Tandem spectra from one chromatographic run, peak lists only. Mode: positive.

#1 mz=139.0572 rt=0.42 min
[66.041, 34]
[82.047, 26]
[92.030, 22]
[93.050, 999]
[94.054, 74]
[95.066, 129]
[97.044, 33]
[110.040, 203]
[111.042, 22]
[119.040, 155]
[120.043, 30]
[121.044, 641]
[122.046, 53]
[137.050, 312]
[139.055, 166]

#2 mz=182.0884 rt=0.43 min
[77.045, 47]
[91.060, 999]
[92.062, 37]
[95.054, 412]
[103.060, 33]
[105.050, 127]
[107.054, 188]
[109.070, 35]
[117.063, 28]
[118.070, 85]
[119.054, 623]
[120.058, 36]
[123.049, 486]
[124.052, 30]
[136.080, 731]
[137.083, 60]
[147.048, 67]
[165.059, 29]

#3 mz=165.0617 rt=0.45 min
[77.044, 198]
[84.086, 155]
[84.965, 112]
[86.103, 50]
[91.060, 431]
[94.045, 48]
[95.054, 999]
[96.058, 83]
[103.061, 95]
[105.049, 625]
[119.054, 335]
[120.063, 80]
[120.087, 62]
[121.056, 82]
[123.049, 340]
[124.056, 189]
[147.048, 66]
[149.049, 306]

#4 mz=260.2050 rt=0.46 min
[70.072, 61]
[84.050, 107]
[84.086, 999]
[85.090, 81]
[86.102, 721]
[114.059, 46]
[127.054, 54]
[130.055, 195]
[130.091, 160]
[132.107, 574]
[142.052, 68]
[147.079, 67]
[147.118, 96]
[168.108, 102]
[170.086, 107]
[195.117, 268]
[213.127, 160]
[243.172, 49]

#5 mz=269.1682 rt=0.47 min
[83.066, 25]
[86.102, 49]
[93.050, 31]
[110.076, 301]
[119.040, 20]
[132.107, 50]
[136.067, 118]
[137.050, 999]
[138.052, 74]
[152.062, 40]

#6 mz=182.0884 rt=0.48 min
[77.044, 38]
[84.086, 24]
[91.060, 999]
[92.062, 38]
[95.054, 402]
[103.060, 28]
[105.050, 105]
[107.054, 191]
[109.070, 36]
[117.062, 22]
[118.070, 64]
[119.054, 588]
[120.058, 35]
[123.049, 460]
[124.052, 26]
[136.080, 691]
[137.083, 39]
[147.048, 74]

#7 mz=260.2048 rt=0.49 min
[84.050, 141]
[84.087, 999]
[85.089, 44]
[86.102, 951]
[102.060, 58]
[114.062, 47]
[127.053, 41]
[129.108, 71]
[130.054, 324]
[130.091, 160]
[132.106, 760]
[142.056, 59]
[147.082, 119]
[147.116, 106]
[168.105, 65]
[170.084, 96]
[195.117, 197]
[213.126, 211]

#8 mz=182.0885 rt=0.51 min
[77.044, 51]
[91.060, 999]
[92.063, 49]
[95.054, 478]
[96.058, 20]
[103.059, 42]
[105.050, 114]
[107.054, 175]
[109.069, 38]
[118.070, 86]
[119.054, 599]
[120.057, 48]
[123.049, 496]
[124.051, 27]
[136.080, 728]
[137.083, 48]
[147.048, 67]

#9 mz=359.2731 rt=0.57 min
[70.073, 131]
[72.087, 103]
[84.086, 201]
[86.102, 650]
[129.106, 359]
[130.092, 658]
[132.107, 123]
[136.068, 177]
[147.117, 999]
[157.139, 252]
[165.059, 102]
[175.123, 278]
[185.133, 107]
[185.171, 379]
[187.112, 138]
[187.148, 206]
[246.182, 114]
[260.200, 261]

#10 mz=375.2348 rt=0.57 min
[84.049, 133]
[84.086, 436]
[86.102, 462]
[110.078, 184]
[129.107, 618]
[130.091, 512]
[132.108, 166]
[136.080, 183]
[141.105, 168]
[147.118, 508]
[156.106, 228]
[173.132, 228]
[175.122, 211]
[187.111, 180]
[200.141, 125]
[201.128, 999]
[260.201, 210]
[375.233, 368]

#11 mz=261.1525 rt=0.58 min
[84.050, 133]
[84.086, 999]
[85.088, 78]
[86.102, 671]
[102.060, 58]
[110.076, 56]
[116.075, 54]
[127.054, 53]
[129.107, 92]
[130.054, 205]
[130.091, 223]
[132.106, 189]
[136.080, 76]
[147.116, 61]
[148.064, 95]
[170.085, 67]
[195.116, 58]
[213.128, 55]

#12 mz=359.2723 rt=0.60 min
[84.087, 299]
[86.102, 545]
[116.075, 131]
[129.107, 331]
[130.057, 120]
[130.091, 569]
[134.053, 131]
[136.066, 302]
[147.117, 999]
[157.137, 363]
[158.096, 137]
[165.057, 137]
[175.125, 548]
[185.169, 518]
[187.110, 211]
[187.149, 198]
[246.185, 162]
[260.200, 417]

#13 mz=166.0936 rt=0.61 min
[77.044, 48]
[79.061, 46]
[91.060, 84]
[93.075, 63]
[95.054, 66]
[103.059, 755]
[104.063, 41]
[105.049, 104]
[107.053, 24]
[118.070, 21]
[119.078, 25]
[120.085, 999]
[121.089, 74]

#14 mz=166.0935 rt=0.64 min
[77.044, 40]
[79.060, 43]
[91.060, 86]
[93.075, 62]
[95.054, 57]
[103.059, 752]
[104.063, 53]
[105.050, 105]
[107.054, 24]
[119.077, 24]
[120.085, 999]
[121.089, 77]

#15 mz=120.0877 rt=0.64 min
[77.045, 262]
[91.060, 395]
[92.062, 54]
[93.075, 60]
[95.055, 279]
[102.051, 68]
[103.059, 999]
[104.061, 121]
[105.050, 773]
[106.053, 53]
[118.069, 97]
[120.085, 132]

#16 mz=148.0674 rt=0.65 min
[77.045, 34]
[84.050, 894]
[84.087, 999]
[85.054, 38]
[91.060, 80]
[95.055, 42]
[103.060, 160]
[105.010, 42]
[105.049, 116]
[107.056, 53]
[112.116, 53]
[120.086, 85]
[130.054, 38]
[130.091, 35]

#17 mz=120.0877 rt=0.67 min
[77.045, 274]
[78.048, 55]
[91.059, 433]
[92.064, 58]
[95.054, 292]
[96.058, 36]
[102.051, 129]
[103.060, 999]
[104.063, 130]
[105.050, 726]
[106.053, 104]
[118.070, 93]
[120.085, 151]

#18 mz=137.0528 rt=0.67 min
[82.043, 64]
[91.060, 153]
[92.029, 94]
[93.050, 251]
[94.046, 136]
[95.046, 50]
[107.056, 122]
[109.058, 46]
[110.040, 594]
[119.039, 577]
[121.044, 137]
[137.050, 999]

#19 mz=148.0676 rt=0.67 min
[72.087, 92]
[77.045, 74]
[84.050, 607]
[84.087, 999]
[85.051, 36]
[85.090, 51]
[91.059, 98]
[95.056, 37]
[102.059, 37]
[103.059, 207]
[105.008, 73]
[105.050, 103]
[107.054, 152]
[112.118, 41]
[130.055, 43]

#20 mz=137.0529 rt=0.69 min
[82.045, 104]
[91.060, 178]
[92.030, 116]
[92.062, 54]
[93.050, 125]
[94.045, 73]
[107.055, 75]
[110.039, 612]
[111.043, 55]
[119.040, 520]
[120.042, 82]
[121.045, 117]
[137.051, 999]

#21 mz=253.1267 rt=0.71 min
[84.050, 92]
[84.086, 255]
[86.102, 105]
[91.060, 105]
[110.077, 246]
[118.070, 103]
[119.054, 85]
[120.085, 450]
[123.048, 187]
[129.106, 67]
[130.091, 170]
[136.067, 999]
[137.050, 720]
[147.118, 85]
[162.065, 75]
[165.058, 370]
[175.123, 73]
[182.084, 89]

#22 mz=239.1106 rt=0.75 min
[84.049, 47]
[84.086, 61]
[86.101, 60]
[91.059, 83]
[110.074, 58]
[119.054, 230]
[120.084, 54]
[123.048, 289]
[130.091, 57]
[134.066, 41]
[136.080, 999]
[137.083, 45]
[144.049, 41]
[147.048, 143]
[162.059, 398]
[165.058, 267]
[175.124, 46]
[179.059, 46]

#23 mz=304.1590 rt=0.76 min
[70.071, 109]
[72.086, 170]
[84.050, 124]
[84.086, 412]
[86.101, 464]
[102.061, 229]
[110.076, 999]
[116.077, 110]
[120.085, 205]
[129.108, 185]
[130.091, 349]
[136.080, 121]
[137.050, 178]
[141.070, 215]
[143.123, 264]
[147.118, 322]
[159.080, 130]
[188.071, 107]

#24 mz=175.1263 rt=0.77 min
[70.072, 999]
[73.071, 58]
[84.087, 112]
[95.056, 77]
[98.064, 60]
[103.059, 62]
[113.076, 105]
[115.058, 90]
[116.076, 106]
[117.060, 70]
[120.081, 54]
[130.101, 165]
[132.085, 54]
[158.098, 72]
[159.077, 87]
[160.079, 68]
[175.125, 93]

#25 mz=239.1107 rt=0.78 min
[84.086, 85]
[86.103, 51]
[91.060, 194]
[95.055, 72]
[107.055, 53]
[110.075, 56]
[119.054, 231]
[123.048, 350]
[129.107, 43]
[130.090, 45]
[136.080, 999]
[137.084, 56]
[147.049, 193]
[162.059, 400]
[165.059, 194]
[166.061, 56]
[179.060, 64]
[182.085, 71]

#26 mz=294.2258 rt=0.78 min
[84.086, 157]
[103.059, 64]
[107.054, 293]
[110.075, 58]
[120.085, 604]
[121.089, 57]
[130.054, 105]
[130.091, 45]
[136.080, 115]
[149.065, 85]
[196.051, 50]
[204.017, 44]
[206.122, 999]
[207.123, 109]
[222.029, 88]
[240.039, 48]
[250.025, 47]
[277.196, 68]

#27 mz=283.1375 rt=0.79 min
[72.087, 176]
[74.066, 101]
[84.087, 113]
[110.076, 131]
[119.054, 142]
[120.086, 794]
[123.047, 151]
[123.095, 145]
[130.090, 133]
[135.034, 106]
[136.080, 627]
[146.066, 158]
[147.048, 110]
[152.061, 999]
[153.045, 140]
[153.065, 137]
[165.059, 423]
[182.086, 176]

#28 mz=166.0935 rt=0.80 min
[77.044, 45]
[79.060, 48]
[91.060, 79]
[93.075, 67]
[95.054, 48]
[103.059, 769]
[104.063, 50]
[105.050, 112]
[107.054, 21]
[120.086, 999]
[121.089, 77]

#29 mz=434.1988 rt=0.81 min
[120.086, 114]
[127.091, 302]
[137.050, 467]
[147.117, 112]
[159.063, 176]
[169.101, 999]
[201.074, 640]
[215.088, 123]
[235.061, 110]
[240.175, 188]
[257.203, 160]
[272.146, 175]
[289.172, 159]
[306.133, 207]
[323.159, 352]
[374.171, 215]
[392.179, 361]
[416.181, 261]

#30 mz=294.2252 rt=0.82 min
[72.087, 84]
[84.050, 49]
[84.085, 50]
[103.059, 34]
[107.054, 283]
[120.085, 383]
[121.087, 38]
[129.107, 38]
[130.054, 37]
[136.081, 82]
[149.064, 88]
[162.058, 43]
[206.121, 999]
[207.126, 83]
[222.029, 68]
[240.040, 47]
[250.023, 46]
[277.196, 71]

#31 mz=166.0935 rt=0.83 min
[77.045, 43]
[79.060, 48]
[91.060, 78]
[93.075, 68]
[95.054, 49]
[103.059, 751]
[104.062, 60]
[105.050, 108]
[107.054, 24]
[119.077, 21]
[120.085, 999]
[121.089, 70]

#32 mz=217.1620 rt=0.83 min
[70.071, 339]
[72.087, 999]
[84.049, 57]
[84.087, 242]
[86.101, 225]
[110.077, 104]
[112.116, 58]
[116.075, 693]
[117.076, 49]
[118.090, 75]
[119.023, 75]
[120.085, 57]
[141.072, 53]
[145.054, 55]
[169.065, 63]
[172.101, 53]

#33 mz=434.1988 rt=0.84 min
[72.086, 116]
[120.086, 162]
[127.091, 339]
[137.050, 380]
[159.064, 121]
[169.101, 999]
[183.116, 167]
[201.073, 630]
[235.060, 136]
[240.176, 162]
[257.200, 164]
[272.146, 200]
[289.173, 151]
[306.131, 211]
[323.159, 367]
[374.168, 196]
[392.180, 416]
[416.182, 215]

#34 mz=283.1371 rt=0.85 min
[72.086, 178]
[74.066, 181]
[84.087, 212]
[103.060, 113]
[119.054, 154]
[120.086, 847]
[123.049, 313]
[136.080, 999]
[137.082, 148]
[146.064, 195]
[147.048, 178]
[150.082, 146]
[152.061, 288]
[153.046, 127]
[165.059, 654]
[166.091, 115]
[182.086, 326]
[188.075, 108]

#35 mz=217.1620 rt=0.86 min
[60.050, 37]
[70.071, 231]
[72.086, 999]
[73.090, 68]
[84.050, 72]
[84.087, 168]
[86.102, 139]
[91.060, 49]
[113.035, 63]
[113.077, 37]
[116.076, 654]
[117.073, 51]
[118.091, 71]
[120.083, 44]
[132.106, 51]
[134.063, 42]
[147.116, 50]
[175.122, 44]

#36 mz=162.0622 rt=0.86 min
[77.044, 81]
[79.059, 73]
[89.044, 319]
[91.059, 123]
[95.053, 136]
[103.058, 654]
[105.050, 340]
[106.071, 121]
[107.054, 323]
[116.054, 799]
[117.061, 203]
[118.071, 62]
[120.085, 999]
[133.056, 168]
[134.065, 388]
[144.051, 248]
[145.051, 81]
[162.059, 568]

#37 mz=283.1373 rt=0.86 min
[72.088, 185]
[74.065, 106]
[86.102, 80]
[103.061, 95]
[116.075, 95]
[119.054, 178]
[120.085, 789]
[123.049, 286]
[129.107, 82]
[136.080, 999]
[137.081, 100]
[146.064, 220]
[147.048, 194]
[150.082, 81]
[152.062, 185]
[165.059, 630]
[182.085, 275]
[188.075, 120]

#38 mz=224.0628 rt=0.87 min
[84.086, 28]
[106.070, 33]
[107.053, 26]
[116.054, 131]
[120.086, 45]
[134.064, 181]
[135.069, 21]
[144.049, 187]
[145.054, 20]
[162.059, 999]
[163.062, 76]
[164.038, 82]
[178.074, 21]

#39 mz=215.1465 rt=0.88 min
[70.071, 305]
[71.075, 40]
[72.087, 699]
[84.086, 170]
[84.965, 40]
[86.102, 54]
[110.076, 94]
[116.075, 999]
[117.078, 55]
[120.085, 40]
[125.074, 38]
[129.105, 41]
[130.091, 42]
[136.042, 37]
[147.117, 57]

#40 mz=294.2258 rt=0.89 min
[72.087, 74]
[84.086, 83]
[103.059, 36]
[107.054, 323]
[120.085, 394]
[121.089, 23]
[130.055, 66]
[130.092, 23]
[136.080, 92]
[147.079, 21]
[149.064, 59]
[165.059, 44]
[182.085, 28]
[206.121, 999]
[207.125, 102]
[277.194, 89]
[294.223, 21]

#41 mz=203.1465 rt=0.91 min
[70.070, 53]
[84.049, 40]
[84.087, 142]
[86.102, 999]
[87.107, 39]
[110.076, 54]
[120.084, 37]
[130.071, 38]
[132.107, 346]

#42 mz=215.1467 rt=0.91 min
[70.071, 305]
[72.087, 468]
[73.090, 39]
[84.086, 85]
[110.075, 98]
[116.075, 999]
[117.079, 52]
[175.122, 40]

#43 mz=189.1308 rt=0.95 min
[84.086, 136]
[86.102, 999]
[87.105, 42]
[130.089, 49]
[132.105, 162]

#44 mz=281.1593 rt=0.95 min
[70.072, 53]
[72.086, 91]
[84.050, 89]
[84.086, 96]
[86.102, 87]
[103.059, 90]
[110.076, 84]
[119.054, 99]
[120.085, 999]
[121.088, 69]
[123.050, 116]
[130.092, 83]
[136.081, 360]
[147.050, 62]
[147.117, 49]
[165.059, 193]
[182.085, 77]
[235.185, 121]

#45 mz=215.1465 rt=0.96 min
[70.071, 304]
[71.075, 24]
[72.087, 280]
[84.088, 26]
[102.975, 33]
[110.077, 55]
[116.076, 999]

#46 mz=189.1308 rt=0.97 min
[84.087, 170]
[86.102, 999]
[110.079, 55]
[118.071, 55]
[120.085, 40]
[132.108, 167]

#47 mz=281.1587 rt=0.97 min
[70.072, 76]
[72.088, 64]
[74.067, 46]
[84.048, 54]
[84.086, 93]
[86.102, 84]
[103.060, 87]
[120.085, 999]
[121.089, 94]
[123.050, 51]
[130.091, 89]
[136.080, 304]
[140.073, 44]
[147.119, 54]
[151.127, 90]
[165.058, 147]
[182.084, 73]
[235.184, 160]

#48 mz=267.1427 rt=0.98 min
[70.071, 28]
[84.050, 32]
[84.085, 102]
[102.060, 27]
[103.060, 93]
[110.076, 110]
[119.056, 29]
[120.085, 999]
[121.089, 80]
[123.048, 31]
[129.107, 28]
[130.091, 76]
[136.082, 59]
[137.050, 39]
[147.116, 38]
[152.062, 105]
[166.093, 51]
[175.122, 50]

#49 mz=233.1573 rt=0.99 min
[70.072, 72]
[72.086, 39]
[74.066, 912]
[84.050, 88]
[84.087, 191]
[86.102, 999]
[101.075, 65]
[103.058, 57]
[110.077, 85]
[120.086, 119]
[124.117, 42]
[129.108, 70]
[130.090, 77]
[132.106, 366]
[142.128, 131]
[169.137, 65]
[187.090, 40]
[187.148, 134]

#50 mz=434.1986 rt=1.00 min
[112.117, 97]
[127.091, 350]
[159.063, 158]
[169.101, 999]
[170.105, 107]
[183.118, 122]
[201.073, 761]
[235.060, 152]
[240.174, 170]
[257.201, 201]
[272.146, 214]
[289.172, 168]
[306.133, 203]
[323.159, 389]
[374.170, 155]
[392.180, 469]
[393.184, 98]
[416.179, 210]

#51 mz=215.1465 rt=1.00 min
[70.071, 292]
[71.073, 44]
[72.087, 290]
[83.068, 30]
[84.087, 60]
[84.965, 45]
[86.102, 44]
[110.075, 107]
[114.060, 28]
[116.075, 999]
[120.086, 46]
[175.121, 32]

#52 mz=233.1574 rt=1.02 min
[70.072, 81]
[72.087, 62]
[74.066, 829]
[84.048, 66]
[84.085, 149]
[86.102, 999]
[103.059, 43]
[110.077, 103]
[120.086, 92]
[124.117, 49]
[129.109, 51]
[130.071, 44]
[130.089, 74]
[132.106, 307]
[133.110, 45]
[142.126, 155]
[169.140, 102]
[187.147, 117]

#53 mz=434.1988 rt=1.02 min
[127.091, 367]
[159.062, 170]
[169.101, 999]
[170.104, 98]
[183.116, 128]
[201.073, 698]
[235.060, 152]
[240.174, 128]
[257.199, 188]
[272.147, 199]
[289.173, 223]
[306.133, 192]
[323.159, 376]
[347.159, 98]
[374.170, 195]
[392.180, 418]
[393.183, 105]
[416.181, 258]

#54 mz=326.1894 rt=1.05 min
[70.071, 47]
[84.052, 49]
[84.086, 103]
[110.076, 999]
[120.085, 104]
[122.076, 45]
[130.091, 69]
[132.086, 295]
[136.079, 233]
[147.119, 51]
[158.099, 54]
[165.059, 70]
[167.098, 204]
[178.090, 159]
[182.083, 54]
[195.088, 130]
[219.037, 56]
[324.200, 53]

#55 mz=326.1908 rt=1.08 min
[83.064, 49]
[84.086, 54]
[86.102, 79]
[110.076, 999]
[116.076, 65]
[120.085, 86]
[122.076, 47]
[129.107, 79]
[130.091, 97]
[132.086, 207]
[136.080, 151]
[156.081, 84]
[167.098, 85]
[178.090, 86]
[195.094, 79]
[196.066, 64]
[219.031, 69]
[264.129, 116]

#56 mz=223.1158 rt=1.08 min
[84.086, 91]
[103.060, 193]
[105.050, 51]
[105.073, 51]
[107.053, 76]
[110.077, 111]
[120.085, 999]
[121.088, 96]
[128.054, 89]
[130.073, 51]
[132.084, 149]
[146.064, 206]
[148.041, 50]
[158.067, 102]
[162.060, 47]
[170.065, 46]
[178.076, 120]

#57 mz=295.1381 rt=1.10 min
[72.086, 38]
[84.051, 45]
[84.085, 126]
[102.061, 101]
[103.061, 47]
[107.054, 48]
[120.085, 999]
[121.090, 73]
[129.107, 74]
[130.090, 69]
[136.079, 32]
[147.116, 58]
[148.064, 66]
[149.066, 77]
[166.074, 75]
[167.084, 40]
[175.121, 45]
[206.121, 198]

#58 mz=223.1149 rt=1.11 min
[70.070, 40]
[72.088, 47]
[84.050, 29]
[84.086, 55]
[103.059, 244]
[107.055, 55]
[115.057, 32]
[120.086, 999]
[121.091, 93]
[123.048, 31]
[128.055, 58]
[130.090, 39]
[132.048, 45]
[132.084, 58]
[146.065, 239]
[158.063, 43]
[162.059, 46]
[178.079, 58]

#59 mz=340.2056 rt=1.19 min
[84.086, 61]
[86.102, 69]
[95.067, 50]
[110.076, 999]
[111.078, 59]
[129.106, 70]
[130.093, 67]
[136.086, 252]
[156.082, 64]
[159.081, 52]
[165.058, 104]
[166.067, 51]
[181.113, 249]
[182.084, 87]
[192.080, 73]
[209.106, 161]
[227.117, 80]
[269.165, 72]

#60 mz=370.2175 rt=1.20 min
[86.102, 59]
[102.060, 60]
[110.076, 999]
[111.080, 98]
[116.076, 190]
[136.080, 303]
[156.081, 106]
[161.097, 73]
[162.059, 101]
[165.060, 155]
[166.062, 66]
[166.102, 258]
[167.100, 110]
[182.085, 247]
[194.095, 67]
[195.090, 73]
[211.121, 99]
[239.118, 196]

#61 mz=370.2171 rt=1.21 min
[84.085, 64]
[86.102, 67]
[102.059, 96]
[110.076, 999]
[111.076, 69]
[116.075, 237]
[120.086, 96]
[123.050, 70]
[130.090, 70]
[136.081, 337]
[141.070, 93]
[147.115, 68]
[161.098, 97]
[165.058, 167]
[166.104, 252]
[182.084, 205]
[211.125, 101]
[239.116, 151]

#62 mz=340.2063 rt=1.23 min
[70.072, 59]
[74.066, 57]
[84.048, 43]
[110.076, 999]
[120.086, 102]
[130.090, 54]
[131.089, 44]
[136.090, 227]
[140.075, 44]
[156.079, 51]
[165.062, 71]
[166.065, 64]
[175.123, 67]
[181.110, 259]
[182.087, 179]
[209.105, 169]
[226.123, 50]
[269.160, 67]

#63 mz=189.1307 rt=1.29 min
[84.051, 58]
[84.087, 713]
[85.088, 63]
[86.102, 999]
[91.061, 58]
[111.098, 59]
[118.072, 65]
[128.054, 81]
[129.107, 57]
[130.074, 54]
[130.091, 211]
[132.107, 139]
[143.076, 51]
[146.065, 87]
[147.118, 68]
[170.032, 66]

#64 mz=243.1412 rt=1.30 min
[70.072, 59]
[72.087, 56]
[84.050, 78]
[84.086, 112]
[86.103, 97]
[103.059, 55]
[109.044, 58]
[110.029, 119]
[110.077, 98]
[117.055, 53]
[120.086, 153]
[123.049, 44]
[127.054, 999]
[130.092, 74]
[132.106, 54]
[143.123, 63]
[147.117, 73]
[175.121, 52]

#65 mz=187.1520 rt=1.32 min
[69.075, 63]
[70.072, 55]
[84.086, 999]
[86.101, 731]
[110.076, 269]
[118.071, 74]
[118.972, 56]
[129.105, 72]
[130.090, 427]
[147.117, 120]

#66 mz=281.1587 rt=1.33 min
[70.072, 103]
[72.087, 115]
[84.051, 96]
[84.086, 97]
[91.059, 116]
[116.075, 90]
[118.071, 72]
[119.054, 206]
[120.085, 92]
[123.085, 68]
[130.090, 104]
[136.080, 999]
[137.083, 113]
[147.117, 80]
[150.083, 144]
[151.067, 80]
[165.059, 207]
[182.085, 105]

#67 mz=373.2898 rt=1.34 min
[70.072, 86]
[84.086, 238]
[86.102, 762]
[87.103, 93]
[110.077, 160]
[116.074, 71]
[118.092, 69]
[129.107, 286]
[130.091, 527]
[143.120, 116]
[147.118, 999]
[167.090, 73]
[199.184, 437]
[200.187, 92]
[201.127, 99]
[215.143, 102]
[227.177, 90]
[260.203, 354]

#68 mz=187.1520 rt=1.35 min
[82.071, 45]
[84.086, 999]
[85.090, 65]
[86.102, 498]
[110.075, 143]
[129.109, 61]
[130.090, 294]
[131.095, 50]
[146.066, 73]
[147.119, 69]

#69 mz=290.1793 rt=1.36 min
[74.066, 157]
[84.086, 131]
[86.065, 199]
[86.102, 523]
[96.050, 119]
[113.078, 114]
[116.075, 143]
[130.092, 156]
[132.108, 118]
[143.123, 245]
[147.115, 115]
[159.091, 200]
[162.059, 999]
[163.063, 114]
[173.132, 145]
[175.126, 143]
[222.015, 126]
[242.013, 195]

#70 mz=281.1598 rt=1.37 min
[72.087, 301]
[84.086, 120]
[86.102, 84]
[91.060, 161]
[110.076, 96]
[116.075, 205]
[119.054, 194]
[120.085, 117]
[123.047, 110]
[130.090, 107]
[136.080, 999]
[146.065, 141]
[147.118, 95]
[149.029, 56]
[150.081, 183]
[151.066, 56]
[165.058, 186]
[182.084, 94]

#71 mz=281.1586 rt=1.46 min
[70.071, 73]
[72.087, 230]
[84.086, 121]
[86.103, 61]
[91.059, 78]
[116.075, 148]
[119.054, 129]
[120.086, 81]
[123.048, 108]
[130.091, 54]
[136.080, 999]
[137.082, 73]
[144.085, 45]
[146.064, 118]
[147.047, 52]
[150.082, 225]
[165.059, 180]
[182.085, 75]

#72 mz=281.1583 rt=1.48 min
[72.087, 420]
[84.086, 94]
[91.059, 126]
[110.076, 80]
[116.076, 180]
[119.053, 198]
[120.085, 64]
[123.049, 171]
[129.107, 69]
[130.089, 102]
[136.080, 999]
[137.083, 101]
[146.066, 111]
[147.048, 59]
[150.082, 347]
[165.059, 271]
[182.085, 125]
[188.076, 65]

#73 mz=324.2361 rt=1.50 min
[72.088, 100]
[84.087, 103]
[86.103, 55]
[100.081, 96]
[102.060, 49]
[110.075, 71]
[112.118, 61]
[120.085, 78]
[129.107, 75]
[130.090, 58]
[137.064, 573]
[147.117, 57]
[175.123, 81]
[179.074, 69]
[236.132, 999]
[237.133, 83]
[244.133, 57]
[307.205, 147]

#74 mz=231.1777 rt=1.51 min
[70.071, 742]
[71.075, 66]
[72.087, 91]
[84.086, 260]
[85.032, 93]
[86.102, 999]
[110.077, 117]
[116.074, 78]
[120.084, 94]
[124.077, 61]
[129.110, 70]
[130.068, 68]
[130.091, 170]
[136.081, 65]
[144.086, 54]
[147.118, 120]
[159.093, 80]
[229.151, 59]

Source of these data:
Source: Mus musculus
MS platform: impact
Run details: latitude and longitude as deposited: 32.84 N, 117.26 W; method: LC-MS C18 positive ESI, maXis Impact; material: feces; extract: 50% methanol; health: healthy; treatment: uninfected control; time: day 24 post-infection; infection phase: post
Tags: Chagas, fecal, Trypanosoma cruzi
